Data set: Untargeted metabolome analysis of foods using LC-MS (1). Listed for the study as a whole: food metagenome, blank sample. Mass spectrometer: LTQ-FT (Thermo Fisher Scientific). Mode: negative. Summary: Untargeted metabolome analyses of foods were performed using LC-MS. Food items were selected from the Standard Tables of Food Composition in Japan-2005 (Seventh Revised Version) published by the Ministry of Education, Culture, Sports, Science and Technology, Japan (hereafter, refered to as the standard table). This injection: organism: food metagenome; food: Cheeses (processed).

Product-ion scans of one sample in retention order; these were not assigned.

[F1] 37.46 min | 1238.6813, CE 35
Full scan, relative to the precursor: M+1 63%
1106.5798 7, 1124.5327 3, 1186.6791 6, 1203.5933 26, 1204.5850 16, 1221.5776 100
1222.5398 3

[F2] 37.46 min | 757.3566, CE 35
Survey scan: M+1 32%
513.3823 4, 531.3708 2, 581.4371 3, 610.3890 3, 624.4929 6, 625.4444 4
628.4166 19, 642.4059 25, 721.4297 6, 739.3708 100, 740.3847 6

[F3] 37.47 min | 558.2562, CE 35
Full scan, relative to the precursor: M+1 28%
243.1534 26, 314.1997 38, 328.1183 2, 331.3622 3, 385.4086 2, 411.2482 14
429.2467 100, 496.2034 15, 514.4593 20, 540.3640 62

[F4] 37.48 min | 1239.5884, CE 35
1106.5562 5, 1124.7482 3, 1186.5692 5, 1203.5421 21, 1204.5747 16, 1221.5808 100

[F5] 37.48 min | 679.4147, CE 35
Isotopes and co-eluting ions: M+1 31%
227.1096 9, 340.2157 2, 468.5150 6, 565.4880 85, 566.4757 29, 661.4838 21
662.5121 100, 663.4545 38

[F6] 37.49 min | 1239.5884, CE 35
1106.5828 7, 1124.6450 2, 1186.5664 4, 1203.5774 19, 1204.5475 17, 1221.5710 100
1222.5906 10

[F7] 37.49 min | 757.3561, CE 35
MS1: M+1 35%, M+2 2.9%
513.4122 4, 531.4697 3, 581.5112 2, 610.4302 4, 624.4360 7, 625.5483 4
628.4785 20, 642.4318 25, 721.4146 6, 739.3859 100, 740.3166 6

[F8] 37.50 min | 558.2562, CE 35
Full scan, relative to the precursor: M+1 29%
225.1134 2, 243.1648 24, 244.2883 4, 314.2695 34, 315.1242 8, 411.2775 21
412.3839 4, 429.3005 100, 430.3652 26, 496.3276 9, 497.3304 5, 514.4059 15
515.3929 7, 540.3110 66, 541.2951 17

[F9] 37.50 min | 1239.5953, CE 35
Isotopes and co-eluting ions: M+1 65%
1106.5570 6, 1124.4913 3, 1186.6292 5, 1203.5601 21, 1204.6509 17, 1221.5349 100
1222.5824 2

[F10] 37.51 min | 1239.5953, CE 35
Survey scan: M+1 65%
1106.5763 6, 1124.6228 4, 1186.5715 5, 1203.5616 19, 1204.5768 19, 1205.6771 2
1221.5562 100, 1222.5703 16

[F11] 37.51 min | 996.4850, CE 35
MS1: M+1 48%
513.4539 5, 610.4661 3, 624.4067 3, 628.4249 18, 721.4752 2, 739.4547 4
820.6577 2, 863.5635 3, 864.4677 2, 881.5267 27, 978.4883 100, 979.5139 16

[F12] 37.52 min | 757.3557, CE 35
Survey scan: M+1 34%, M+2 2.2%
513.4031 4, 531.3657 2, 581.4451 3, 624.4574 7, 625.5352 4, 628.3990 19
642.3986 24, 721.4254 5, 739.3680 100, 740.4760 6

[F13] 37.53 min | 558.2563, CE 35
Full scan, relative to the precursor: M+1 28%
243.1092 23, 244.2781 5, 314.2273 33, 315.2335 9, 331.4053 2, 353.3461 2
411.2930 12, 412.3171 4, 429.2695 100, 430.2467 23, 496.3248 11, 497.3080 3
514.3965 12, 515.4847 5, 540.2594 76, 541.3599 18

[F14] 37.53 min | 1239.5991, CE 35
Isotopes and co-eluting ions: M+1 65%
1106.5560 7, 1124.6112 3, 1186.5427 6, 1203.5637 22, 1204.5970 18, 1221.5566 100
1222.4532 3

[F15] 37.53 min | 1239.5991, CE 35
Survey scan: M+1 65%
1106.5253 6, 1124.6125 3, 1186.6064 5, 1203.5457 18, 1204.5938 19, 1221.5841 100
1222.5569 13

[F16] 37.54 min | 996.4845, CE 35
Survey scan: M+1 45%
513.4561 5, 610.3885 3, 624.4041 3, 628.5033 18, 721.3932 2, 739.4956 4
863.4908 3, 881.4587 26, 978.4883 100, 979.4510 15

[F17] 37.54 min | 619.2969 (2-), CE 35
368.2772 4, 544.0037 7, 552.9976 100, 562.0085 5, 592.7584 7, 593.4830 3
601.3787 86, 601.9955 91, 610.4450 72, 719.3803 7

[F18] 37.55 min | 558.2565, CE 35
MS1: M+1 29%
243.0859 23, 244.2387 5, 314.2028 37, 315.2679 9, 332.3655 3, 390.1855 3
411.1829 22, 412.2595 5, 429.3036 100, 430.3574 27, 487.6666 2, 496.3680 11
497.4925 3, 514.3826 16, 515.3529 4, 540.2983 77, 541.3216 22

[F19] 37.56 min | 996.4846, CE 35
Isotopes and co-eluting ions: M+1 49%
513.4282 6, 610.3909 3, 628.3997 22, 721.3757 2, 739.3954 4, 820.5317 2
863.4893 3, 864.5176 2, 881.5140 26, 977.9141 6, 978.5209 100, 979.4399 16

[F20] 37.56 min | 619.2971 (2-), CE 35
368.3195 3, 543.8719 2, 552.9885 58, 561.9008 3, 592.9597 7, 601.6038 100
602.4466 6, 610.4000 39, 611.0418 2, 719.4447 5

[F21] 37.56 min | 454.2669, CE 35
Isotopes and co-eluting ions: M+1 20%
195.1621 4, 197.1738 3, 241.1899 7, 258.2751 8, 279.1812 6, 280.2608 7
295.2597 5, 323.1898 100, 339.2088 3, 355.3700 2

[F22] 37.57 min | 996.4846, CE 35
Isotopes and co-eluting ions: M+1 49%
513.4551 5, 610.3572 3, 624.4643 2, 625.4840 2, 628.4062 24, 629.4680 8
721.4036 2, 739.5388 4, 820.5109 2, 864.4750 4, 881.5117 25, 882.5787 12
978.5138 100, 979.5018 60, 980.5300 6

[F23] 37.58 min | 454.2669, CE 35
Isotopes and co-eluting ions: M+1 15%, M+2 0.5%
195.1139 3, 241.1110 9, 258.1405 9, 279.2486 7, 280.1727 6, 295.2199 5
323.2756 100, 339.3129 4, 410.3425 2, 436.2512 2

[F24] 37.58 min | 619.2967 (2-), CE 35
543.9748 3, 552.9963 54, 562.0197 3, 593.0228 6, 601.6318 100, 602.4404 7
610.3695 42, 610.9788 3, 719.4387 5

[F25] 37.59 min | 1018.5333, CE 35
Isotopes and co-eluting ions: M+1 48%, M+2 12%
321.1576 14, 340.2685 26, 358.3414 5, 394.2797 3, 396.3047 14, 461.3966 5
479.4054 5, 531.5065 6, 532.3815 10, 548.3995 9, 549.4009 3, 583.5320 43
598.4720 6, 615.4751 15, 616.4967 14, 631.5004 9, 641.4924 3, 658.6851 19
659.4519 100, 660.4351 3, 676.4366 63, 677.5856 14, 696.6262 4, 753.5438 36
776.5762 4, 843.6190 66, 864.6259 7, 881.5026 3, 887.4707 68, 956.5280 16
957.6060 5, 973.5908 4, 974.6047 4, 983.5338 21, 1000.4713 85, 1001.6121 75

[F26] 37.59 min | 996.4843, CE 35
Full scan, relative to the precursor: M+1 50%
513.3965 5, 610.4144 4, 624.4503 3, 628.4003 21, 629.4846 6, 721.4594 2
739.4489 3, 863.5012 2, 864.4894 4, 881.5315 25, 882.5498 12, 978.5554 100
979.5032 60, 980.5741 7

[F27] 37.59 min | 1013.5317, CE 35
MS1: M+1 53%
597.3549 44, 740.3874 33, 769.1000 27, 786.7119 20, 898.5334 30, 926.6949 7
931.6543 23, 949.6647 15, 953.8313 13, 969.6277 23, 977.6190 9, 978.6519 18
983.6719 8, 995.3853 52, 996.6776 100

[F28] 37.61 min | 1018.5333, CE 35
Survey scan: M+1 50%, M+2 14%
321.1913 8, 340.2964 25, 358.3608 4, 394.2156 3, 395.8650 3, 396.4786 8
434.3001 4, 461.1441 4, 479.3752 6, 532.4672 14, 533.4684 4, 548.3879 11
549.3734 4, 583.4749 37, 598.5181 6, 615.5826 8, 616.5745 12, 631.4456 7
642.6366 5, 658.5033 10, 659.3855 100, 676.4561 52, 677.4286 19, 696.4742 7
753.5617 26, 799.4783 5, 805.6127 3, 843.4760 49, 864.5450 17, 887.4055 62
956.6395 13, 966.5366 4, 974.7786 4, 983.6288 23, 1000.5178 56, 1001.5154 63

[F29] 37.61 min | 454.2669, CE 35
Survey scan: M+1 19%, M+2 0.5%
195.1524 5, 197.2125 2, 241.2296 8, 258.2631 10, 279.1648 6, 280.2872 8
295.2195 7, 323.2091 100, 339.2836 7, 436.3521 2

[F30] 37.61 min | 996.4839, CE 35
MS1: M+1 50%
513.3639 5, 610.3622 3, 624.5047 2, 625.5432 2, 628.3931 22, 629.5108 5
721.4265 3, 739.4351 3, 863.5702 2, 864.4729 4, 881.5261 24, 882.5658 14
978.5273 100, 979.4838 58, 980.5165 7

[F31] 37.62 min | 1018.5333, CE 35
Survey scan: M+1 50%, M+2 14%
321.1098 9, 340.2880 29, 341.3347 4, 358.3226 4, 396.3565 9, 479.2758 6
532.4138 12, 533.3794 5, 548.3306 8, 549.4857 6, 583.4062 38, 584.3488 12
615.3770 7, 616.3632 14, 631.3986 4, 659.3610 100, 660.4146 26, 676.4266 50
677.4385 32, 696.4634 6, 753.4556 29, 754.4956 10, 805.5673 5, 843.4982 40
844.5479 16, 864.4960 8, 865.7267 4, 887.4263 55, 888.4609 23, 956.5820 12
957.5659 9, 983.5298 19, 984.5184 7, 1000.5017 61, 1001.5364 86, 1002.5950 31

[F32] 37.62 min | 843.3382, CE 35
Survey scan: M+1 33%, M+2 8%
441.2391 3, 467.2165 3, 485.2951 11, 539.2562 8, 583.2775 18, 763.4250 5
781.4263 24, 799.3719 56, 807.3724 8, 825.3351 100

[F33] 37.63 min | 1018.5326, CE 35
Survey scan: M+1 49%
321.0555 19, 340.3168 30, 396.3789 18, 434.2360 5, 461.2808 6, 479.2474 4
530.3225 10, 531.5294 4, 532.3353 23, 548.3185 6, 549.3458 14, 583.4307 64
615.5156 18, 616.4656 18, 658.7266 23, 659.4095 100, 676.3694 64, 677.4532 8
696.5013 5, 753.5769 16, 772.5395 5, 776.5099 10, 779.1420 3, 806.1704 4
842.9012 5, 843.5128 82, 864.6270 10, 869.1271 4, 885.5125 5, 887.5137 64
940.6990 3, 956.5553 9, 966.4983 4, 983.6134 20, 1000.5660 91, 1001.5535 69

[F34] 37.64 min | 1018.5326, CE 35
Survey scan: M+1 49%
321.1333 9, 340.3360 22, 341.2911 4, 396.4000 9, 461.4545 4, 479.3458 4
532.3988 8, 533.5092 5, 548.4812 7, 549.4852 6, 583.4451 25, 584.5063 7
598.3208 4, 615.4155 9, 616.4655 12, 617.5117 4, 641.5109 4, 659.3837 100
660.4783 33, 676.4509 37, 677.4214 24, 678.5688 6, 753.5146 19, 754.5495 11
843.5026 35, 844.4937 20, 864.4351 10, 887.4005 46, 888.4061 22, 956.5488 8
957.5869 5, 983.4733 14, 984.6173 7, 1000.5464 55, 1001.5186 75, 1002.5244 27

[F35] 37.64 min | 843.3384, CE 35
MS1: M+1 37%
441.3521 5, 467.3011 3, 485.2761 13, 539.2459 7, 583.2501 19, 763.3936 4
781.3621 23, 799.4144 54, 807.4142 9, 825.3469 100

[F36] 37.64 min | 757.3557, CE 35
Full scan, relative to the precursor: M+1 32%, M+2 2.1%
416.2617 2, 513.3746 4, 514.4412 3, 531.4222 4, 581.3734 3, 582.3816 3
611.3270 3, 624.5018 6, 625.4351 9, 626.5001 4, 628.4280 24, 629.5031 13
642.4200 24, 643.4094 20, 721.4103 5, 722.4674 6, 739.4013 100, 740.4254 89
741.5390 4

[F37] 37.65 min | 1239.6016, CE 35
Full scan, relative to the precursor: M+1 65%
1107.7118 6, 1125.5952 2, 1187.5929 4, 1204.5833 18, 1205.5933 18, 1222.5256 100
1223.5088 10

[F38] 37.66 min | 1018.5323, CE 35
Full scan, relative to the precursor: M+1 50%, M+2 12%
321.1971 10, 340.2269 34, 341.2350 10, 396.2253 12, 531.3171 5, 532.4130 14
533.4485 5, 548.4094 12, 549.3506 8, 583.4148 42, 584.4196 16, 615.4950 11
616.4342 15, 658.4406 7, 659.4640 95, 660.4457 46, 676.4933 52, 677.5076 36
678.5239 8, 696.6699 5, 753.4956 31, 754.6508 14, 806.4131 5, 843.4379 51
844.4725 28, 864.5569 9, 865.5488 8, 887.3936 56, 888.5134 40, 956.5022 5
957.6249 14, 983.4912 18, 984.6526 18, 1000.5317 50, 1001.5271 100, 1002.6001 43

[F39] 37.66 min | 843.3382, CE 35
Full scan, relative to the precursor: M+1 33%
441.3629 3, 467.2090 3, 485.2924 11, 539.3470 7, 583.2907 22, 763.2974 3
781.3363 26, 799.3566 55, 807.3936 9, 825.3355 100

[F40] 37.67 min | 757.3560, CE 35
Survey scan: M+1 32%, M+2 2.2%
416.3234 2, 513.3758 4, 514.3993 3, 531.3597 3, 581.3712 2, 582.4402 2
610.4194 3, 624.5308 7, 625.4590 9, 626.4395 2, 628.4526 22, 629.4555 15
642.3678 25, 643.4229 23, 721.3892 6, 722.3768 6, 739.4315 100, 740.3714 97
741.4710 6
